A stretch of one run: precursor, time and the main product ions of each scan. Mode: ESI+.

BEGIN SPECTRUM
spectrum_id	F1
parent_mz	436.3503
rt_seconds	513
98.8901[13]
98.9840[999]
100.9896[29]
111.0516[23]
116.9946[120]
169.0347[18]
199.0089[22]
213.0086[27]
213.2078[13]
215.9894[16]
229.0057[38]
267.0809[17]
267.1509[19]
267.1793[40]
285.1860[23]
313.2804[14]
375.1956[14]
413.1885[19]
418.8071[17]
422.4379[19]
433.3725[19]
434.3034[40]
END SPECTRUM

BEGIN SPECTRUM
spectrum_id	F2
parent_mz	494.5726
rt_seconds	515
87.0422[88]
98.0217[43]
98.9826[102]
109.1008[32]
116.9957[43]
156.0133[37]
157.1193[23]
175.1353[31]
183.1734[36]
187.1287[28]
267.1639[28]
268.8738[27]
284.8075[24]
299.2920[28]
365.8278[24]
367.7108[31]
391.3019[33]
407.2205[34]
421.8338[28]
437.1451[33]
490.3427[23]
492.3177[42]
492.5416[51]
492.8524[20]
494.5655[999]
END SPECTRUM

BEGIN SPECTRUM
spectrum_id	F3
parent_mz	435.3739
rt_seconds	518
80.9749[12]
85.1035[41]
89.0597[21]
95.0851[17]
98.9847[999]
99.1187[15]
109.1028[14]
113.1318[22]
116.9950[126]
157.1259[19]
162.9085[12]
164.9839[13]
169.1931[21]
197.0075[12]
199.1697[13]
205.1100[15]
210.9950[19]
213.0031[19]
215.0259[12]
248.0163[15]
267.1693[30]
283.2590[12]
336.3302[25]
351.1754[13]
370.8002[12]
387.8022[13]
432.3531[15]
433.3005[96]
END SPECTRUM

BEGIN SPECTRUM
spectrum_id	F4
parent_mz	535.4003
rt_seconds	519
87.0422[101]
108.0851[110]
117.0901[666]
175.1358[251]
177.0211[132]
186.1277[232]
190.9180[129]
195.8040[94]
198.9089[101]
215.1464[176]
223.0577[119]
233.1680[126]
244.1625[107]
259.8460[101]
281.2953[141]
282.2767[999]
283.2780[166]
291.2212[280]
299.3047[126]
300.2809[107]
309.2952[104]
314.2025[107]
341.3170[110]
371.0963[107]
371.2290[119]
389.2482[173]
498.1839[116]
533.5478[116]
END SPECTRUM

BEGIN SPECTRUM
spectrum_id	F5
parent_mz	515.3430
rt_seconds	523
117.0901[301]
153.0513[205]
158.8212[253]
178.9346[253]
190.9021[361]
203.0913[217]
219.1101[313]
220.0859[241]
277.1275[241]
283.2629[265]
284.2730[265]
300.3019[373]
343.3089[277]
395.0502[229]
459.4206[337]
489.3039[193]
512.3919[325]
512.5168[517]
512.5624[289]
513.3838[999]
END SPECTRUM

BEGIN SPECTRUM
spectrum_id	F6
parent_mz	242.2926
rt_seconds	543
85.1019[999]
113.1337[151]
125.0590[165]
168.1482[173]
199.2212[158]
201.9689[201]
202.2173[266]
218.8740[165]
END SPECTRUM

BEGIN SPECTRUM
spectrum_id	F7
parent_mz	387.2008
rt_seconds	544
153.0026[62]
173.1296[56]
189.0405[84]
196.9807[76]
225.0489[50]
237.1406[59]
239.1964[76]
247.2388[70]
248.9915[81]
263.1072[59]
271.1118[56]
338.3204[67]
339.3434[98]
341.1969[59]
345.8152[73]
371.2359[64]
385.2626[369]
387.2002[999]
END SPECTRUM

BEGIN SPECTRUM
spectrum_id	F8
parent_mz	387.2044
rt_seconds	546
95.0159[320]
136.0841[198]
177.0902[183]
225.0423[183]
272.0644[183]
279.1080[160]
281.2479[236]
283.1546[153]
283.2546[160]
299.1457[168]
339.3509[145]
340.3557[191]
341.1584[282]
341.1934[297]
385.2586[999]
END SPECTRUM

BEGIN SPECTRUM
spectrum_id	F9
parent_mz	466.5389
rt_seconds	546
83.0818[104]
89.0560[45]
116.9950[72]
119.0877[45]
136.0555[56]
143.1119[97]
155.1543[75]
159.1139[47]
181.0864[50]
186.0909[70]
224.0740[86]
225.0705[86]
267.1416[47]
281.0444[36]
283.1840[59]
290.2302[52]
299.2262[38]
301.0640[43]
301.2301[45]
311.1492[45]
407.2519[45]
421.3391[115]
422.3466[43]
447.2893[61]
464.4809[36]
464.5396[52]
466.5351[999]
END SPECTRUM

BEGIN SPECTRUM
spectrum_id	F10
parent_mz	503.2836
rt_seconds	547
89.0464[95]
99.0781[98]
137.1330[59]
171.0601[59]
175.1408[98]
204.1053[98]
227.8661[82]
239.1142[69]
310.6694[75]
332.9949[104]
399.2306[62]
457.2714[72]
458.2776[104]
459.3032[75]
467.3284[88]
501.3459[242]
501.5175[55]
503.2891[999]
END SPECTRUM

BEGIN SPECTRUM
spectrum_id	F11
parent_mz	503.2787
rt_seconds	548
135.1023[55]
139.0633[81]
171.1393[55]
197.1121[63]
250.1207[52]
255.1284[130]
267.1900[49]
284.1655[55]
284.2910[52]
289.2412[83]
313.2051[72]
319.1549[95]
329.3059[63]
339.2952[49]
366.9570[89]
368.1927[58]
411.2588[60]
458.2603[72]
489.3530[81]
500.3662[49]
501.3675[109]
503.2858[999]
END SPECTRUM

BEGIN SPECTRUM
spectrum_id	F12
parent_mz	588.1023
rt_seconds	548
88.0463[214]
101.0223[181]
101.0941[214]
103.0737[181]
117.0906[999]
127.0764[228]
137.1111[268]
146.1119[208]
158.1268[161]
175.1367[992]
176.9889[201]
204.1552[255]
215.1422[147]
233.1750[972]
234.1848[228]
251.1988[214]
262.1957[221]
291.2161[409]
309.9702[201]
310.3169[268]
311.3006[168]
320.7411[168]
413.9742[241]
415.9678[181]
460.3922[201]
484.6724[174]
486.3051[194]
586.0535[778]
END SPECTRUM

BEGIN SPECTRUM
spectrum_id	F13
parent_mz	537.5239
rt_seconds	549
87.0461[239]
99.0814[93]
115.0761[100]
117.0926[118]
125.0938[128]
169.0802[86]
178.9142[83]
203.1309[97]
231.0811[86]
241.2049[107]
254.2546[100]
256.2642[166]
264.2760[83]
281.2943[256]
282.2791[999]
283.2457[86]
283.2827[543]
298.3058[128]
299.3051[187]
300.3106[245]
324.3298[83]
372.0600[100]
372.2312[83]
373.0839[97]
376.1974[93]
489.6965[131]
534.5576[266]
535.3112[121]
END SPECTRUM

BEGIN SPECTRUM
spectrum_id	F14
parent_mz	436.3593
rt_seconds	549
85.0999[19]
86.1049[15]
92.9796[10]
98.9849[999]
116.9970[149]
123.1206[13]
145.0266[17]
154.9324[10]
179.1463[14]
180.9213[13]
192.9158[11]
215.0027[12]
239.1472[13]
365.1323[13]
END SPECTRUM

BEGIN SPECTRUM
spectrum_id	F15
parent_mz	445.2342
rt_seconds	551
107.8958[127]
117.0789[122]
123.1153[127]
133.0988[92]
149.0217[229]
155.0689[117]
159.1146[82]
162.9089[153]
194.1402[148]
203.1152[255]
203.1705[112]
207.0284[87]
227.0065[189]
233.1630[122]
243.0222[153]
266.0822[178]
301.8409[127]
308.2582[107]
325.2351[127]
355.0758[97]
358.8057[158]
360.0201[92]
368.8427[82]
426.3661[127]
430.0627[97]
443.2936[591]
443.3328[999]
END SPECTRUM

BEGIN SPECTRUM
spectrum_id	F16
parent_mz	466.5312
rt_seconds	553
157.1012[58]
177.1151[119]
203.1810[29]
212.1656[51]
225.0399[29]
270.3160[66]
282.0499[47]
283.1740[38]
284.0271[47]
303.0271[62]
329.1668[42]
380.8457[46]
383.1862[46]
421.3662[35]
429.4214[38]
466.5330[999]
END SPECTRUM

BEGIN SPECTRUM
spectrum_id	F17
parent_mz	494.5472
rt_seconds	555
81.0695[169]
90.9748[133]
98.9842[999]
99.0783[157]
101.0951[169]
160.1191[194]
174.9684[115]
175.1400[151]
184.2051[157]
203.8834[151]
212.2344[139]
228.2644[194]
230.1432[169]
242.2809[224]
269.0287[163]
271.3164[151]
284.7894[151]
308.8013[200]
317.1860[200]
376.3577[139]
417.4102[151]
435.3696[163]
451.8488[188]
457.0903[121]
461.3350[133]
478.4601[188]
492.2881[127]
492.5442[139]
END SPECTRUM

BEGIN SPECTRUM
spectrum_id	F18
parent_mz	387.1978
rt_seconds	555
81.0702[61]
177.0915[50]
191.1765[54]
225.0284[37]
225.0446[43]
242.0895[43]
278.2402[52]
283.1471[52]
285.1679[54]
333.2501[50]
339.3498[97]
385.2572[147]
387.1990[999]
END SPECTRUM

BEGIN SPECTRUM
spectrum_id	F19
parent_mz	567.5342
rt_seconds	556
87.0435[37]
108.0884[15]
162.9106[15]
179.1785[15]
190.8969[17]
265.2531[15]
281.2949[143]
282.2799[746]
283.2827[83]
284.3010[33]
299.3009[107]
300.3081[24]
306.8109[17]
309.3283[153]
310.2670[15]
310.3125[490]
311.3167[133]
312.3092[25]
327.3384[198]
328.3433[45]
475.4605[47]
476.4556[25]
503.4878[34]
539.4995[41]
547.5542[23]
565.4468[15]
565.4938[24]
565.5668[999]
END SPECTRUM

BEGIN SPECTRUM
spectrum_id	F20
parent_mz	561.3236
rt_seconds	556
81.0327[58]
84.0453[50]
117.0990[71]
125.0723[44]
170.0416[52]
175.0900[42]
175.1298[58]
205.8922[48]
214.1462[69]
237.2416[60]
274.2134[58]
281.2938[276]
282.0814[81]
282.2784[999]
283.2807[147]
285.0476[69]
299.3089[243]
309.3320[75]
310.3117[897]
327.3438[177]
392.2688[48]
411.2712[44]
487.3137[56]
515.3273[52]
532.4187[66]
553.1316[44]
559.3823[565]
561.3274[619]
END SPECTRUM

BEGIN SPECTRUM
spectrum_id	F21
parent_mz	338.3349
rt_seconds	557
86.1084[258]
87.0400[338]
97.1053[725]
109.1041[516]
114.0986[644]
125.0952[419]
128.1067[451]
131.0432[371]
137.1358[644]
167.1469[564]
180.9170[274]
205.1968[322]
212.0638[354]
212.2122[483]
213.2013[338]
221.1366[516]
240.1650[290]
240.2659[467]
265.8465[419]
282.2783[660]
304.3137[274]
310.1881[338]
321.3168[999]
327.2576[338]
331.1920[306]
END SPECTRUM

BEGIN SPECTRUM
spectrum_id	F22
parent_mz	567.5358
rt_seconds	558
121.0999[44]
186.1521[32]
241.1752[38]
281.2708[63]
281.2978[160]
282.2802[803]
283.2589[57]
283.2846[285]
299.3114[118]
300.3074[55]
309.3314[185]
310.1919[43]
310.3106[999]
311.3146[345]
312.2935[44]
327.3417[219]
329.1966[32]
417.2364[33]
475.4507[114]
476.4521[52]
477.4740[41]
486.9312[33]
503.4720[51]
522.5026[37]
539.5120[57]
565.4643[42]
565.4991[64]
565.5684[845]
END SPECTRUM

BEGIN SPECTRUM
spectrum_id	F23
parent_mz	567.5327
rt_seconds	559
81.0714[27]
95.0870[43]
108.0812[20]
109.1030[31]
115.0747[27]
265.2769[18]
276.1167[18]
281.2921[77]
282.2796[707]
283.2810[168]
299.3073[111]
300.3055[28]
309.3253[126]
310.3114[520]
311.3158[146]
312.3177[21]
323.2941[20]
327.3378[210]
328.3450[46]
458.4557[28]
475.4557[109]
476.4502[46]
503.4770[45]
521.4905[53]
539.5054[27]
540.5109[21]
565.4891[36]
565.5681[999]
END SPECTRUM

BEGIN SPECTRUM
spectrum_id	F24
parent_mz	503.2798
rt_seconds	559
79.0529[66]
155.1476[105]
172.1407[53]
205.0340[69]
206.2023[69]
311.2905[58]
319.2265[64]
331.1256[69]
353.2151[61]
357.2117[72]
358.2205[86]
370.2277[66]
399.2455[122]
407.2919[47]
447.2737[108]
457.2692[102]
458.2698[55]
459.7680[50]
461.3164[53]
488.2995[97]
500.5247[50]
501.3444[227]
501.5021[44]
503.2815[999]
END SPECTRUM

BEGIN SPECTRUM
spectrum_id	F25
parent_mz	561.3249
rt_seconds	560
84.0445[47]
124.0871[38]
164.1525[38]
198.9991[40]
222.9957[84]
223.1389[59]
244.1658[55]
251.1690[46]
263.2319[38]
278.2401[44]
281.2934[158]
282.2382[95]
282.2791[999]
299.3065[84]
310.3068[480]
311.3113[51]
313.2765[46]
327.3289[120]
345.8189[40]
447.3154[51]
457.2169[44]
515.3188[152]
515.7388[42]
519.4882[51]
556.2632[61]
559.3799[927]
559.5192[207]
561.3254[897]
END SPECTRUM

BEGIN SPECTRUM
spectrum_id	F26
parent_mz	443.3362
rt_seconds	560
83.0856[70]
87.0454[145]
96.0186[58]
97.1038[95]
117.0932[45]
127.1466[61]
162.0518[83]
162.9124[83]
177.9923[72]
223.0478[56]
224.1426[83]
341.1917[61]
353.2270[61]
399.2334[167]
400.2410[45]
428.3682[100]
440.3567[75]
441.3261[67]
443.3334[999]
END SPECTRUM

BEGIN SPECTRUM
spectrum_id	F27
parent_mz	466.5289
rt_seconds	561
83.0865[86]
101.0623[96]
151.0962[74]
182.1549[67]
225.0607[86]
231.0012[112]
242.2861[86]
267.0056[61]
269.1866[122]
283.1723[74]
300.0502[70]
303.2337[61]
313.7335[51]
323.2209[54]
407.2331[70]
436.1425[51]
448.4078[80]
449.3436[74]
464.5145[70]
466.5353[999]
END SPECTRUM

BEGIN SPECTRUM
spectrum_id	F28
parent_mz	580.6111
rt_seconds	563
81.0324[182]
213.8276[129]
240.2729[386]
240.8841[113]
265.2585[107]
268.3025[500]
269.3081[107]
282.2744[192]
282.3441[97]
283.2713[101]
296.3276[94]
297.2618[97]
312.3261[185]
319.1633[97]
336.3123[116]
372.1798[91]
410.2024[88]
443.1375[88]
507.5241[101]
509.2917[79]
554.4196[79]
562.6011[119]
563.6115[101]
577.4185[141]
578.4135[82]
578.5389[157]
578.6507[179]
580.6088[999]
END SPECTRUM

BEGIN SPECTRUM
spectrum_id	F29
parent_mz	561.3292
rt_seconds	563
83.0858[65]
87.0461[161]
90.9767[40]
107.9630[49]
108.0895[43]
124.0855[65]
125.0990[42]
140.0721[40]
155.1856[46]
177.1638[40]
258.8855[35]
261.2353[56]
277.2094[47]
282.2513[37]
282.2813[541]
283.2578[43]
299.3062[65]
306.8438[33]
309.3290[42]
310.3113[602]
327.3403[37]
396.7667[40]
430.2303[55]
515.3166[36]
559.2827[65]
559.3801[710]
559.5182[207]
561.3268[999]
END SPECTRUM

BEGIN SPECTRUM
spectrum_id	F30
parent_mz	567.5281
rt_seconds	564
97.1006[36]
197.1038[44]
247.2471[41]
281.2967[164]
282.2792[999]
283.2856[98]
284.2854[48]
299.3091[314]
300.3039[107]
309.3261[204]
310.3115[539]
311.2832[57]
311.3116[171]
327.3379[234]
393.1624[37]
448.4130[40]
457.4368[69]
475.4527[355]
476.4570[105]
503.4843[43]
521.4890[182]
522.4924[62]
523.5057[56]
539.3367[38]
539.5054[267]
540.5242[49]
565.2908[38]
565.5668[934]
END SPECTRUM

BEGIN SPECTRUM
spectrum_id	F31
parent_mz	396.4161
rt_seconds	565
135.0017[64]
139.1498[64]
142.1234[85]
175.0690[56]
195.1328[93]
199.0706[64]
221.1411[56]
232.0667[90]
271.1132[61]
296.2953[61]
300.2059[42]
349.3559[58]
380.3681[48]
394.2104[93]
394.2571[50]
394.3548[56]
394.4038[50]
396.4203[999]
END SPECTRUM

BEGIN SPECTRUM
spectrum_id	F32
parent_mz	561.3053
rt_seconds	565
84.0430[46]
87.0458[115]
109.0957[50]
124.0769[41]
138.8454[65]
140.0532[54]
160.1079[67]
165.1111[48]
231.0201[54]
233.1724[81]
279.2234[41]
281.2974[113]
282.2794[677]
290.8913[44]
299.3074[222]
309.3275[144]
310.3113[999]
327.2954[54]
327.3306[85]
355.3691[50]
393.2923[48]
394.2342[41]
394.9885[57]
521.4359[48]
559.2998[54]
559.3850[801]
559.4729[67]
559.5194[209]
END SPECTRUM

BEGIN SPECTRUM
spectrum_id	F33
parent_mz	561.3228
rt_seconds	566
87.0397[45]
124.0858[45]
133.0838[70]
149.0972[62]
168.0732[66]
181.1057[43]
281.3012[80]
282.2810[565]
285.1276[56]
299.1545[52]
299.3092[41]
309.3196[149]
310.3163[706]
313.2914[50]
327.3378[165]
371.2505[41]
407.2022[66]
457.2520[39]
489.2763[47]
505.6885[64]
515.3165[161]
541.5003[50]
543.7038[37]
547.5336[43]
548.3454[43]
558.5720[70]
559.3790[999]
559.5153[155]
END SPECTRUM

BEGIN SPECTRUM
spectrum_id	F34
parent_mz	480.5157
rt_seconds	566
87.0451[35]
117.0492[41]
117.0915[41]
162.9097[45]
166.0562[38]
170.1098[49]
200.2010[36]
203.1300[39]
226.2167[41]
228.2316[69]
269.2478[64]
282.2600[28]
357.1090[28]
421.4039[72]
435.3878[30]
477.4889[38]
478.3350[31]
478.5342[35]
480.5166[999]
END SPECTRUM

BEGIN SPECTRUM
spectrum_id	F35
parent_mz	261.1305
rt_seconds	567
133.9780[85]
161.1037[101]
259.2735[55]
259.2960[88]
261.1326[999]
END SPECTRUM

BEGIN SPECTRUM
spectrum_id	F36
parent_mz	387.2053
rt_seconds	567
96.9284[83]
113.0623[49]
117.0898[51]
176.0920[49]
205.2076[109]
322.2909[49]
322.3217[66]
338.3496[46]
339.3290[56]
341.1957[122]
342.1989[92]
358.8161[83]
385.1744[44]
385.2272[73]
385.2614[124]
385.2853[146]
385.3511[66]
387.1998[999]
END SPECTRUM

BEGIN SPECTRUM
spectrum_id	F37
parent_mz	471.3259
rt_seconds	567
213.9968[84]
257.1738[52]
268.8080[50]
297.2869[52]
303.0192[59]
315.2839[47]
350.2196[77]
388.2397[50]
403.9727[38]
415.1436[68]
430.9285[38]
468.3973[36]
468.8151[52]
469.3145[41]
469.3448[61]
471.3274[999]
END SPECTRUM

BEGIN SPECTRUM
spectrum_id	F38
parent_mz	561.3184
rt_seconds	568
84.0431[62]
87.0430[42]
124.0865[84]
175.1408[109]
175.2027[46]
258.1378[70]
281.2887[96]
282.2796[804]
283.2792[52]
290.8181[42]
299.3048[74]
309.3273[102]
309.8316[40]
310.3100[585]
311.3101[64]
327.3409[46]
334.1571[40]
384.7285[48]
498.3985[48]
515.3206[78]
516.3162[54]
539.3458[54]
558.3749[62]
558.4543[44]
558.5176[56]
559.3796[999]
559.5038[80]
561.3224[961]
END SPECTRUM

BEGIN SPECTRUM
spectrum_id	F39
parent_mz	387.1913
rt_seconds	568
85.0664[263]
151.0536[526]
169.1559[368]
216.9643[408]
219.1289[394]
221.1908[368]
269.1880[210]
283.1450[237]
302.9445[342]
313.3301[276]
341.1944[657]
342.2003[237]
353.1027[237]
354.2185[421]
371.2278[565]
385.2528[999]
385.3847[223]
END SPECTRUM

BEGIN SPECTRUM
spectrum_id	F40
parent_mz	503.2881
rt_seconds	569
82.9444[144]
85.1012[128]
162.1397[256]
210.2196[248]
311.1723[144]
321.2669[272]
336.3327[160]
337.2352[256]
371.2364[208]
399.2190[200]
411.2618[152]
412.2836[144]
416.0111[152]
418.2320[208]
418.3299[184]
418.9969[296]
443.2996[184]
457.2793[999]
500.3082[136]
500.3552[416]
500.5154[160]
501.0787[152]
501.3326[520]
501.5184[152]
END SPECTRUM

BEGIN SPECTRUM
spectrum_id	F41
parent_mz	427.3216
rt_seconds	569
87.0423[641]
117.0935[615]
144.1083[743]
163.1388[436]
164.0835[999]
167.0777[410]
205.8569[589]
219.2109[538]
282.2161[410]
311.2952[512]
315.2687[436]
336.3313[512]
385.3282[615]
409.4127[512]
425.2116[461]
END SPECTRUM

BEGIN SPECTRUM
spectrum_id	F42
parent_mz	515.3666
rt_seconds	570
80.0491[461]
81.0692[538]
84.0445[596]
115.0759[615]
135.0859[480]
178.1153[807]
188.9066[461]
190.9019[423]
206.1344[403]
221.1960[384]
235.0462[557]
239.2397[500]
245.0010[442]
260.2338[346]
263.1533[691]
264.2732[576]
277.9260[423]
308.8286[519]
415.7629[346]
421.8715[384]
429.2864[538]
476.9188[538]
489.8062[365]
512.1805[442]
512.4939[999]
513.1893[346]
513.3406[845]
513.4978[634]
END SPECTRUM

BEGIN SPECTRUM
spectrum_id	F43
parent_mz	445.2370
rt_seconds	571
165.0873[135]
206.1639[147]
225.0499[182]
240.2344[123]
261.1912[123]
266.9160[153]
284.8642[159]
289.2892[112]
305.2081[106]
315.1823[94]
331.1914[176]
341.1949[305]
359.1714[135]
363.1656[141]
379.3920[141]
399.2316[723]
400.2370[123]
401.2253[100]
430.2420[106]
442.2780[123]
442.3932[117]
442.8440[117]
443.2999[664]
443.3352[999]
443.4008[100]
END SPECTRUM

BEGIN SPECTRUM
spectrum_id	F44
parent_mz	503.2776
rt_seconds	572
80.9509[65]
119.0894[41]
177.0166[32]
204.2037[65]
212.1667[57]
277.2353[51]
279.1967[55]
317.1094[43]
319.1434[37]
356.0519[51]
402.7811[47]
418.3369[47]
427.2595[45]
443.3192[32]
445.1541[37]
445.2535[37]
455.2248[39]
456.8881[37]
457.2802[41]
459.2760[43]
477.3004[39]
501.2984[53]
501.3584[85]
501.3982[93]
501.5217[32]
503.2780[999]
END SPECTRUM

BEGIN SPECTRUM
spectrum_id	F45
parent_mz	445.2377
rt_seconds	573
82.0747[45]
133.0142[70]
163.1126[56]
191.1814[40]
203.0834[38]
204.8865[49]
219.1173[38]
257.1377[47]
264.9402[56]
293.8954[38]
295.1987[43]
371.2256[60]
373.1325[53]
399.2384[113]
429.3742[38]
443.2695[135]
443.3354[423]
445.2417[999]
END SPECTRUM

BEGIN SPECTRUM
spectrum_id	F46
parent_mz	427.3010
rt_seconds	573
109.0266[60]
109.1003[55]
138.1346[76]
143.0172[83]
149.1017[49]
205.0824[44]
208.9103[37]
270.3019[46]
280.1873[39]
291.3110[42]
380.3367[49]
425.1773[39]
425.3881[53]
427.3037[999]
END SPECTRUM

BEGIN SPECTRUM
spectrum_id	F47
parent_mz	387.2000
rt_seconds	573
90.9795[49]
109.0625[35]
151.0729[42]
283.1195[44]
284.0974[32]
339.3300[40]
341.1876[90]
341.9297[38]
371.2309[42]
371.3206[28]
373.3612[28]
385.2070[33]
385.2528[295]
387.2010[999]
END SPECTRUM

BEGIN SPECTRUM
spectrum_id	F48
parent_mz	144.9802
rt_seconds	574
121.8785[43]
121.9651[999]
122.9700[137]
144.9832[376]
END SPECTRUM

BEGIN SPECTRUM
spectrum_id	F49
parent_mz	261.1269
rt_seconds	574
119.1015[444]
128.1417[805]
174.0988[832]
191.8935[472]
191.9495[639]
203.1230[999]
END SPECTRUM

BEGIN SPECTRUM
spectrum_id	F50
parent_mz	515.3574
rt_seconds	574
98.9830[53]
116.9088[74]
135.1174[66]
167.0526[61]
180.8789[53]
181.9477[53]
190.9043[74]
213.1242[68]
225.0894[66]
283.2636[76]
284.2675[61]
289.2274[76]
345.1712[53]
349.1847[84]
390.3491[76]
427.3676[53]
441.7982[43]
489.8167[53]
493.8364[61]
512.3602[76]
512.5029[41]
513.3784[147]
513.5181[53]
515.3534[999]
END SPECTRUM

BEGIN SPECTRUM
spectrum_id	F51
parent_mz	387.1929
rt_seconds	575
110.0319[59]
266.1037[33]
267.1953[37]
283.1544[44]
341.1701[54]
341.1972[168]
342.1994[91]
385.2620[206]
385.3448[37]
385.4156[73]
385.6720[35]
387.1968[999]
END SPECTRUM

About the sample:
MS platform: maXis
Study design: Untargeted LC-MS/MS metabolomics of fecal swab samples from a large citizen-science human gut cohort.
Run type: blank
Study: AmericanGut3K dataset
